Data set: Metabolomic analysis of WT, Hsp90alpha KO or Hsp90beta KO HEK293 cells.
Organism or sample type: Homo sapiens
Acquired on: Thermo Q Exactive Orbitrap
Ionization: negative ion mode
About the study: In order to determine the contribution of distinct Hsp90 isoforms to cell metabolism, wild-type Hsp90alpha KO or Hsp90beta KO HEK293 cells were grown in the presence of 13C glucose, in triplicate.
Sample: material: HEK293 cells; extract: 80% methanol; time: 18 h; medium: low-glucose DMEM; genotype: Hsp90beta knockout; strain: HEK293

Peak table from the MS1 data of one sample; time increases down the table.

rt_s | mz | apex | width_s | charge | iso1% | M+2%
710 | 128.030 | 6.0e4 | 8 | - | - | -
710 | 183.005 | 5.9e4 | 20 | - | - | -
710 | 157.062 | 5.8e4 | 28 | - | - | -
710 | 338.996 | 5.4e4 | 8 | - | - | -
710 | 484.092 | 5.4e4 | 5 | - | - | -
710 | 116.043 | 5.0e4 | 26 | - | - | -
710 | 199.098 | 4.9e4 | 11 | - | - | -
710 | 88.012 | 3.7e4 | 14 | - | - | -
712 | 78.959 | 5.0e5 | 5 | - | - | -
712 | 418.090 | 2.6e5 | 6 | - | - | -
712 | 222.058 | 1.8e5 | 11 | - | - | -
712 | 337.001 | 1.4e5 | 13 | - | - | -
712 | 185.118 | 7.5e4 | 38 | - | - | -
712 | 121.039 | 7.1e4 | 16 | - | - | -
712 | 472.062 | 6.4e4 | 11 | - | - | -
712 | 237.124 | 6.3e4 | 7 | - | - | -
712 | 260.125 | 6.2e4 | 16 | - | - | -
712 | 406.032 | 5.2e4 | 10 | - | - | -
712 | 153.019 | 4.6e4 | 13 | - | - | -
712 | 113.989 | 3.6e4 | 26 | - | - | -
712 | 196.073 | 3.6e4 | 7 | - | - | -
713 | 253.050 | 5.0e5 | 13 | 1 | 10 | -
713 | 454.078 | 2.0e5 | 7 | - | - | -
713 | 221.069 | 1.5e5 | 7 | - | - | -
713 | 511.084 | 1.4e5 | 8 | - | - | -
713 | 396.108 | 7.8e4 | 6 | - | - | -
713 | 140.571 | 7.6e4 | 6 | - | - | -
713 | 346.030 | 5.5e4 | 4 | - | - | -
713 | 130.015 | 5.3e4 | 28 | - | - | -
713 | 204.070 | 5.2e4 | 8 | - | - | -
713 | 177.092 | 4.5e4 | 11 | - | - | -
713 | 165.041 | 3.7e4 | 14 | - | - | -
713 | 220.887 | 3.7e4 | 10 | - | - | -
713 | 132.338 | 3.5e4 | 6 | - | - | -
714 | 517.112 | 2.8e5 | 12 | - | - | -
714 | 382.042 | 1.6e5 | 8 | - | - | -
714 | 475.097 | 1.1e5 | 11 | - | - | -
714 | 185.057 | 9.7e4 | 26 | - | - | -
714 | 274.141 | 9.3e4 | 11 | - | - | -
714 | 162.023 | 8.7e4 | 12 | - | - | -
714 | 629.131 | 7.1e4 | 5 | - | - | -
714 | 301.026 | 7.1e4 | 4 | - | - | -
714 | 353.075 | 5.4e4 | 11 | - | - | -
714 | 323.049 | 5.3e4 | 24 | - | - | -
714 | 119.054 | 4.8e4 | 37 | - | - | -
714 | 273.966 | 4.2e4 | 7 | - | - | -
714 | 604.133 | 4.1e4 | 10 | - | - | -
714 | 126.936 | 3.5e4 | 18 | - | - | -
715 | 346.054 | 4.2e5 | 11 | 1 | 14 | -
715 | 371.071 | 2.3e5 | 8 | - | - | -
715 | 385.052 | 1.4e5 | 7 | - | - | -
715 | 262.025 | 1.2e5 | 20 | - | - | -
715 | 568.144 | 6.4e4 | 8 | - | - | -
715 | 728.157 | 6.3e4 | 11 | - | - | -
715 | 437.073 | 5.9e4 | 6 | - | - | -
716 | 157.123 | 4.0e5 | 421 | - | - | -
716 | 349.064 | 3.6e5 | 11 | - | - | -
716 | 174.027 | 2.1e5 | 11 | - | - | -
716 | 122.025 | 2.0e5 | 13 | - | - | -
716 | 407.058 | 1.7e5 | 14 | - | - | -
716 | 643.137 | 1.5e5 | 10 | - | - | -
716 | 190.014 | 1.3e5 | 52 | - | - | -
716 | 618.099 | 1.2e5 | 8 | - | - | -
716 | 256.044 | 1.2e5 | 11 | - | - | -
716 | 185.155 | 1.1e5 | 30 | - | - | -
716 | 318.061 | 8.1e4 | 16 | - | - | -
716 | 148.044 | 7.3e4 | 45 | - | - | -
716 | 298.002 | 6.3e4 | 8 | - | - | -
718 | 178.054 | 2.6e5 | 12 | - | - | -
718 | 210.016 | 2.6e5 | 13 | - | - | -
718 | 248.009 | 1.6e5 | 22 | - | - | -
718 | 654.088 | 1.5e5 | 13 | - | - | -
718 | 146.569 | 9.1e4 | 6 | - | - | -
718 | 155.071 | 8.9e4 | 41 | - | - | -
718 | 169.062 | 6.5e4 | 13 | - | - | -
719 | 124.040 | 4.2e5 | 97 | - | - | -
719 | 259.022 | 2.1e5 | 14 | - | - | -
719 | 291.027 | 1.3e5 | 49 | - | - | -
719 | 171.041 | 1.3e5 | 23 | - | - | -
719 | 473.061 | 9.9e4 | 16 | - | - | -
719 | 265.043 | 9.9e4 | 13 | - | - | -
719 | 854.184 | 8.2e4 | 4 | - | - | -
719 | 168.030 | 7.9e4 | 34 | - | - | -
720 | 112.999 | 5.3e5 | 13 | - | - | -
720 | 155.002 | 3.4e5 | 7 | - | - | -
720 | 92.975 | 3.0e5 | 385 | - | - | -
720 | 596.115 | 2.7e5 | 11 | 1 | 13 | -
720 | 164.072 | 1.8e5 | 105 | - | - | -
720 | 501.031 | 1.2e5 | 12 | - | - | -
720 | 71.014 | 1.2e5 | 10 | - | - | -
720 | 123.009 | 1.1e5 | 42 | - | - | -
720 | 367.066 | 1.1e5 | 8 | - | - | -
720 | 280.062 | 1.1e5 | 10 | - | - | -
720 | 271.024 | 6.2e4 | 11 | - | - | -
720 | 172.098 | 6.2e4 | 7 | - | - | -
720 | 255.598 | 6.1e4 | 12 | - | - | -
720 | 254.007 | 3.5e4 | 7 | - | - | -
720 | 142.026 | 3.4e4 | 8 | - | - | -
721 | 289.995 | 4.3e5 | 12 | - | - | -
721 | 275.045 | 2.9e5 | 13 | - | - | -
721 | 146.569 | 1.5e5 | 11 | - | - | -
721 | 807.161 | 7.7e4 | 7 | - | - | -
721 | 278.055 | 7.3e4 | 11 | - | - | -
721 | 108.061 | 3.5e4 | 8 | - | - | -
721 | 181.025 | 3.5e4 | 39 | - | - | -
722 | 403.053 | 1.1e5 | 10 | - | - | -
722 | 865.135 | 1.1e5 | 11 | - | - | -
722 | 448.087 | 1.1e5 | 10 | - | - | -
722 | 130.060 | 9.5e4 | 14 | - | - | -
722 | 96.009 | 9.2e4 | 38 | - | - | -
722 | 484.074 | 8.1e4 | 8 | - | - | -
722 | 193.015 | 7.6e4 | 10 | - | - | -
722 | 138.031 | 6.4e4 | 11 | - | - | -
722 | 125.121 | 6.4e4 | 7 | - | - | -
722 | 70.236 | 6.1e4 | 10 | - | - | -
722 | 166.051 | 5.9e4 | 14 | - | - | -
724 | 232.010 | 4.4e5 | 14 | - | - | -
724 | 432.042 | 2.8e5 | 17 | 1 | 35 | -
724 | 323.028 | 2.6e5 | 16 | - | - | -
724 | 154.015 | 2.6e5 | 348 | - | - | -
724 | 328.045 | 2.5e5 | 12 | - | - | -
724 | 848.112 | 1.4e5 | 12 | - | - | -
724 | 393.095 | 8.3e4 | 16 | - | - | -
724 | 87.045 | 6.5e4 | 14 | - | - | -
724 | 639.069 | 5.5e4 | 8 | - | - | -
724 | 183.102 | 5.4e4 | 11 | - | - | -
724 | 102.970 | 5.1e4 | 8 | - | - | -
725 | 443.046 | 1.8e5 | 17 | - | - | -
725 | 261.109 | 1.5e5 | 12 | - | - | -
725 | 616.154 | 1.4e5 | 13 | 1 | 42 | -
725 | 642.080 | 1.2e5 | 11 | - | - | -
725 | 326.038 | 6.7e4 | 7 | - | - | -
725 | 194.057 | 4.6e4 | 5 | - | - | -
725 | 258.454 | 3.7e4 | 6 | - | - | -
726 | 260.089 | 2.4e5 | 17 | - | - | -
726 | 325.035 | 6.6e4 | 10 | - | - | -
726 | 99.045 | 6.0e4 | 11 | - | - | -
726 | 122.033 | 5.3e4 | 29 | - | - | -
726 | 149.024 | 5.1e4 | 19 | - | - | -
726 | 125.123 | 4.6e4 | 5 | - | - | -
727 | 637.063 | 3.8e5 | 12 | 1 | 21 | -
727 | 155.002 | 3.6e5 | 5 | - | - | -
727 | 131.035 | 3.5e5 | 75 | - | - | -
727 | 613.145 | 3.5e5 | 13 | 1 | 22 | 13
727 | 430.035 | 2.4e5 | 14 | - | - | -
727 | 344.039 | 2.4e5 | 8 | - | - | -
727 | 618.161 | 9.5e4 | 11 | - | - | -
727 | 383.037 | 8.0e4 | 5 | - | - | -
727 | 180.042 | 8.0e4 | 43 | - | - | -
727 | 508.012 | 6.4e4 | 6 | - | - | -
727 | 161.036 | 6.3e4 | 19 | - | - | -
727 | 128.045 | 5.4e4 | 10 | - | - | -
727 | 298.002 | 5.2e4 | 7 | - | - | -
727 | 259.036 | 3.9e4 | 8 | - | - | -
728 | 112.052 | 3.9e5 | 24 | - | - | -
728 | 730.086 | 2.1e5 | 5 | - | - | -
728 | 817.125 | 1.3e5 | 6 | - | - | -
728 | 204.071 | 8.6e4 | 10 | - | - | -
728 | 212.075 | 8.5e4 | 5 | - | - | -
728 | 483.054 | 6.8e4 | 5 | - | - | -
728 | 383.113 | 6.0e4 | 8 | - | - | -
728 | 941.135 | 5.5e4 | 5 | - | - | -
728 | 158.127 | 5.1e4 | 7 | - | - | -
728 | 91.031 | 4.7e4 | 10 | - | - | -
730 | 429.032 | 4.6e5 | 16 | - | - | -
730 | 168.991 | 3.1e5 | 11 | - | - | -
730 | 616.113 | 2.5e5 | 11 | - | - | -
730 | 389.133 | 1.8e5 | 12 | - | - | -
730 | 329.987 | 1.1e5 | 5 | - | - | -
730 | 247.039 | 8.0e4 | 8 | - | - | -
730 | 362.103 | 7.4e4 | 16 | - | - | -
730 | 201.052 | 4.8e4 | 10 | - | - | -
730 | 162.056 | 4.8e4 | 11 | - | - | -
730 | 113.061 | 4.6e4 | 13 | - | - | -
730 | 170.997 | 4.4e4 | 10 | - | - | -
730 | 621.171 | 3.6e4 | 11 | - | - | -
731 | 194.013 | 4.7e5 | 11 | - | - | -
731 | 617.023 | 3.1e5 | 6 | - | - | -
731 | 98.974 | 2.1e5 | 5 | - | - | -
731 | 241.059 | 1.5e5 | 11 | - | - | -
731 | 110.036 | 1.3e5 | 22 | - | - | -
731 | 427.964 | 1.1e5 | 5 | - | - | -
731 | 421.005 | 6.4e4 | 5 | - | - | -
731 | 140.047 | 5.4e4 | 7 | - | - | -
731 | 331.000 | 4.7e4 | 7 | - | - | -
731 | 139.999 | 4.1e4 | 12 | - | - | -
731 | 239.034 | 4.0e4 | 5 | - | - | -
731 | 142.014 | 3.9e4 | 29 | - | - | -
732 | 523.999 | 4.8e5 | 10 | 1 | 15 | -
732 | 305.544 | 4.7e5 | 13 | 1 | 29 | 12
732 | 266.968 | 3.8e5 | 6 | - | - | -
732 | 231.027 | 2.8e5 | 13 | - | - | -
732 | 367.954 | 2.1e5 | 6 | - | - | -
732 | 126.031 | 1.9e5 | 40 | - | - | -
732 | 304.038 | 1.9e5 | 12 | 2 | 53 | -
732 | 219.062 | 1.6e5 | 11 | - | - | -
732 | 704.061 | 1.3e5 | 6 | - | - | -
732 | 86.025 | 9.8e4 | 32 | - | - | -
732 | 525.941 | 9.8e4 | 6 | - | - | -
732 | 369.995 | 9.7e4 | 10 | - | - | -
732 | 364.944 | 9.5e4 | 5 | - | - | -
732 | 236.044 | 6.8e4 | 11 | - | - | -
732 | 193.035 | 6.1e4 | 16 | - | - | -
732 | 213.026 | 6.0e4 | 35 | - | - | -
732 | 371.015 | 5.4e4 | 6 | - | - | -
732 | 163.015 | 4.5e4 | 16 | - | - | -
732 | 239.129 | 4.2e4 | 10 | - | - | -
733 | 319.037 | 4.7e5 | 12 | - | - | -
733 | 277.033 | 2.7e5 | 12 | - | - | -
733 | 601.939 | 2.3e5 | 6 | - | - | -
733 | 96.944 | 1.6e5 | 5 | - | - | -
733 | 529.015 | 1.4e5 | 7 | - | - | -
733 | 621.981 | 1.4e5 | 7 | - | - | -
733 | 262.093 | 1.1e5 | 6 | - | - | -
733 | 360.002 | 1.0e5 | 10 | - | - | -
733 | 699.922 | 1.0e5 | 6 | - | - | -
733 | 232.022 | 9.1e4 | 7 | - | - | -
733 | 244.023 | 5.1e4 | 7 | - | - | -
733 | 180.067 | 4.5e4 | 11 | - | - | -
734 | 234.029 | 4.2e5 | 19 | - | - | -
734 | 231.019 | 1.1e5 | 21 | - | - | -
734 | 254.959 | 8.2e4 | 5 | - | - | -
736 | 224.023 | 2.3e5 | 10 | - | - | -
736 | 329.004 | 1.7e5 | 13 | - | - | -
736 | 194.975 | 9.3e4 | 16 | - | - | -
736 | 93.034 | 9.3e4 | 22 | - | - | -
736 | 129.031 | 8.4e4 | 34 | - | - | -
736 | 392.113 | 7.8e4 | 7 | - | - | -
736 | 378.013 | 7.3e4 | 6 | - | - | -
736 | 140.977 | 6.1e4 | 23 | - | - | -
737 | 174.947 | 4.7e5 | 36 | - | - | -
737 | 408.012 | 4.4e5 | 12 | - | - | -
737 | 332.006 | 2.9e5 | 17 | - | - | -
737 | 398.026 | 1.9e5 | 12 | - | - | -
737 | 406.004 | 1.4e5 | 12 | 1 | 27 | -
737 | 267.962 | 8.9e4 | 17 | - | - | -
737 | 81.553 | 7.7e4 | 11 | - | - | -
738 | 292.910 | 4.2e5 | 18 | - | - | -
738 | 73.029 | 3.8e5 | 38 | - | - | -
738 | 96.965 | 3.2e5 | 22 | - | - | -
738 | 392.904 | 2.6e5 | 24 | - | - | -
738 | 229.012 | 2.5e5 | 22 | - | - | -
738 | 177.940 | 2.3e5 | 18 | - | - | -
738 | 246.073 | 2.2e5 | 17 | - | - | -
738 | 99.009 | 2.2e5 | 58 | - | - | -
738 | 176.946 | 1.7e5 | 20 | - | - | -
738 | 142.975 | 1.4e5 | 12 | - | - | -
738 | 345.009 | 1.4e5 | 7 | - | - | -
738 | 79.966 | 1.2e5 | 6 | - | - | -
738 | 213.186 | 1.1e5 | 315 | - | - | -
738 | 338.988 | 1.0e5 | 18 | - | - | -
738 | 176.874 | 9.1e4 | 12 | - | - | -
738 | 653.690 | 8.2e4 | 7 | - | - | -
738 | 202.903 | 4.9e4 | 20 | - | - | -
739 | 207.051 | 1.7e5 | 416 | - | - | -
739 | 280.036 | 1.6e5 | 36 | - | - | -
739 | 202.072 | 1.2e5 | 12 | - | - | -
739 | 245.007 | 1.1e5 | 8 | - | - | -
739 | 180.030 | 5.9e4 | 34 | - | - | -
739 | 412.869 | 5.6e4 | 26 | - | - | -
739 | 307.676 | 4.1e4 | 27 | - | - | -
739 | 107.247 | 3.7e4 | 23 | - | - | -
740 | 167.997 | 3.2e5 | 13 | - | - | -
740 | 214.996 | 1.6e5 | 16 | - | - | -
740 | 226.012 | 1.0e5 | 10 | - | - | -
740 | 99.762 | 8.6e4 | 15 | - | - | -
740 | 165.041 | 4.0e4 | 20 | - | - | -
740 | 71.470 | 3.9e4 | 18 | - | - | -
742 | 178.973 | 5.4e5 | 52 | - | - | -
742 | 684.840 | 4.2e5 | 33 | - | - | -
742 | 274.913 | 1.8e5 | 22 | - | - | -
742 | 73.215 | 1.5e5 | 15 | - | - | -
742 | 77.884 | 1.2e5 | 12 | - | - | -
742 | 537.740 | 1.1e5 | 11 | - | - | -
742 | 81.554 | 1.0e5 | 9 | - | - | -
742 | 938.304 | 1.0e5 | 15 | - | - | -
742 | 210.963 | 1.0e5 | 18 | - | - | -
742 | 143.829 | 1.0e5 | 11 | - | - | -
742 | 415.846 | 9.2e4 | 13 | - | - | -
742 | 70.155 | 5.0e4 | 12 | - | - | -
742 | 159.965 | 5.0e4 | 20 | - | - | -
742 | 349.986 | 5.0e4 | 20 | - | - | -
742 | 279.077 | 4.6e4 | 9 | - | - | -
742 | 104.137 | 4.3e4 | 13 | - | - | -
742 | 616.534 | 4.1e4 | 16 | - | - | -
742 | 86.966 | 3.4e4 | 13 | - | - | -
743 | 191.020 | 5.0e5 | 24 | - | - | -
743 | 143.108 | 3.5e5 | 387 | - | - | -
743 | 96.995 | 3.1e5 | 20 | - | - | -
743 | 122.025 | 2.0e5 | 165 | - | - | -
743 | 73.233 | 1.7e5 | 20 | - | - | -
743 | 791.333 | 1.6e5 | 12 | - | - | -
743 | 326.989 | 1.5e5 | 13 | - | - | -
743 | 124.036 | 7.0e4 | 15 | - | - | -
743 | 80.963 | 5.1e4 | 19 | - | - | -
744 | 291.005 | 3.1e5 | 17 | - | - | -
744 | 880.803 | 1.9e5 | 30 | - | - | -
744 | 227.202 | 1.7e5 | 312 | - | - | -
744 | 257.176 | 1.5e5 | 371 | - | - | -
744 | 742.342 | 1.1e5 | 22 | - | - | -
744 | 115.015 | 1.0e5 | 313 | - | - | -
744 | 391.905 | 9.2e4 | 9 | - | - | -
744 | 101.061 | 8.5e4 | 39 | - | - | -
744 | 176.949 | 8.0e4 | 10 | - | - | -
744 | 153.157 | 7.2e4 | 12 | - | - | -
744 | 399.046 | 5.2e4 | 11 | - | - | -
744 | 171.041 | 4.0e4 | 11 | - | - | -
745 | 782.822 | 3.0e5 | 31 | - | - | -
745 | 139.004 | 1.9e5 | 283 | - | - | -
745 | 96.945 | 1.7e5 | 11 | - | - | -
745 | 109.041 | 1.7e5 | 376 | - | - | -
745 | 83.014 | 1.0e5 | 15 | - | - | -
745 | 527.905 | 9.3e4 | 16 | - | - | -
745 | 372.889 | 5.5e4 | 15 | - | - | -
745 | 153.154 | 5.0e4 | 15 | - | - | -
745 | 262.093 | 4.0e4 | 24 | - | - | -
747 | 193.028 | 4.4e5 | 17 | - | - | -
747 | 194.872 | 1.9e5 | 11 | - | - | -
747 | 96.959 | 1.4e5 | 12 | - | - | -
747 | 184.062 | 9.0e4 | 24 | - | - | -
747 | 328.995 | 7.9e4 | 21 | - | - | -
747 | 192.014 | 6.3e4 | 12 | - | - | -
748 | 96.976 | 1.8e5 | 22 | - | - | -
748 | 130.061 | 1.4e5 | 26 | - | - | -
748 | 136.040 | 1.3e5 | 307 | - | - | -
748 | 513.823 | 9.1e4 | 26 | - | - | -
748 | 241.217 | 7.6e4 | 26 | - | - | -
748 | 82.521 | 6.4e4 | 18 | - | - | -
748 | 81.555 | 4.4e4 | 13 | - | - | -
749 | 115.050 | 5.2e5 | 17 | - | - | -
749 | 334.880 | 1.6e5 | 40 | - | - | -
749 | 840.326 | 1.3e5 | 18 | - | - | -
749 | 127.003 | 8.9e4 | 7 | - | - | -
749 | 146.028 | 8.5e4 | 11 | - | - | -
749 | 132.944 | 4.3e4 | 14 | - | - | -
749 | 256.902 | 3.5e4 | 7 | - | - | -
750 | 198.918 | 1.7e5 | 51 | - | - | -
750 | 195.020 | 1.4e5 | 10 | - | - | -
750 | 489.993 | 1.3e5 | 14 | - | - | -
750 | 475.989 | 1.2e5 | 30 | - | - | -
750 | 221.066 | 1.1e5 | 58 | - | - | -
750 | 175.025 | 9.2e4 | 11 | - | - | -
750 | 198.017 | 8.4e4 | 14 | - | - | -
750 | 176.998 | 3.7e4 | 9 | - | - | -
750 | 157.014 | 3.7e4 | 29 | - | - | -
751 | 259.022 | 5.7e5 | 22 | 1 | 13 | -
751 | 638.781 | 3.3e4 | 7 | - | - | -
753 | 121.039 | 9.5e4 | 30 | - | - | -
753 | 158.046 | 9.3e4 | 303 | - | - | -
753 | 169.087 | 9.1e4 | 300 | - | - | -
753 | 129.031 | 8.0e4 | 12 | - | - | -
753 | 588.861 | 4.2e4 | 27 | - | - | -
754 | 356.999 | 3.9e5 | 21 | - | - | -
754 | 168.043 | 1.4e5 | 46 | - | - | -
754 | 155.071 | 9.9e4 | 299 | - | - | -
754 | 534.804 | 9.4e4 | 29 | - | - | -
754 | 978.785 | 9.0e4 | 12 | - | - | -
754 | 262.032 | 8.5e4 | 11 | - | - | -
754 | 514.824 | 8.0e4 | 23 | - | - | -
754 | 161.036 | 7.0e4 | 6 | - | - | -
755 | 610.805 | 2.7e5 | 40 | - | - | -
755 | 289.115 | 1.6e5 | 16 | - | - | -
755 | 197.895 | 1.5e5 | 31 | - | - | -
755 | 264.039 | 9.1e4 | 9 | - | - | -
755 | 490.881 | 8.2e4 | 26 | - | - | -
755 | 131.045 | 7.9e4 | 28 | - | - | -
755 | 178.051 | 4.9e4 | 12 | - | - | -
755 | 144.111 | 4.2e4 | 19 | - | - | -
756 | 155.002 | 3.1e5 | 20 | - | - | -
756 | 889.316 | 8.2e4 | 22 | - | - | -
756 | 194.976 | 7.6e4 | 21 | - | - | -
756 | 147.049 | 7.4e4 | 17 | - | - | -
756 | 387.092 | 7.0e4 | 5 | - | - | -
756 | 308.057 | 5.5e4 | 9 | - | - | -
756 | 398.886 | 4.8e4 | 16 | - | - | -
758 | 138.031 | 7.2e4 | 26 | - | - | -
758 | 153.019 | 7.2e4 | 6 | - | - | -
758 | 145.087 | 7.0e4 | 299 | - | - | -
758 | 284.268 | 6.6e4 | 23 | - | - | -
758 | 439.096 | 5.1e4 | 9 | - | - | -
758 | 173.118 | 5.1e4 | 24 | - | - | -
758 | 378.012 | 4.7e4 | 26 | - | - | -
758 | 206.057 | 4.5e4 | 5 | - | - | -
758 | 244.985 | 4.2e4 | 15 | - | - | -
758 | 113.061 | 4.2e4 | 12 | - | - | -
759 | 124.040 | 4.0e5 | 51 | - | - | -
759 | 154.051 | 8.5e4 | 299 | - | - | -
759 | 454.976 | 5.9e4 | 15 | - | - | -
759 | 84.991 | 5.2e4 | 44 | - | - | -
759 | 296.895 | 4.6e4 | 30 | - | - | -
759 | 362.016 | 4.3e4 | 14 | - | - | -
760 | 408.108 | 1.2e5 | 14 | - | - | -
760 | 178.884 | 9.9e4 | 28 | - | - | -
760 | 573.968 | 5.9e4 | 25 | - | - | -
760 | 294.872 | 5.9e4 | 26 | - | - | -
760 | 261.029 | 5.4e4 | 20 | - | - | -
760 | 171.078 | 5.1e4 | 8 | - | - | -
760 | 91.031 | 4.4e4 | 11 | - | - | -
760 | 128.040 | 4.3e4 | 34 | - | - | -
760 | 140.010 | 3.9e4 | 13 | - | - | -
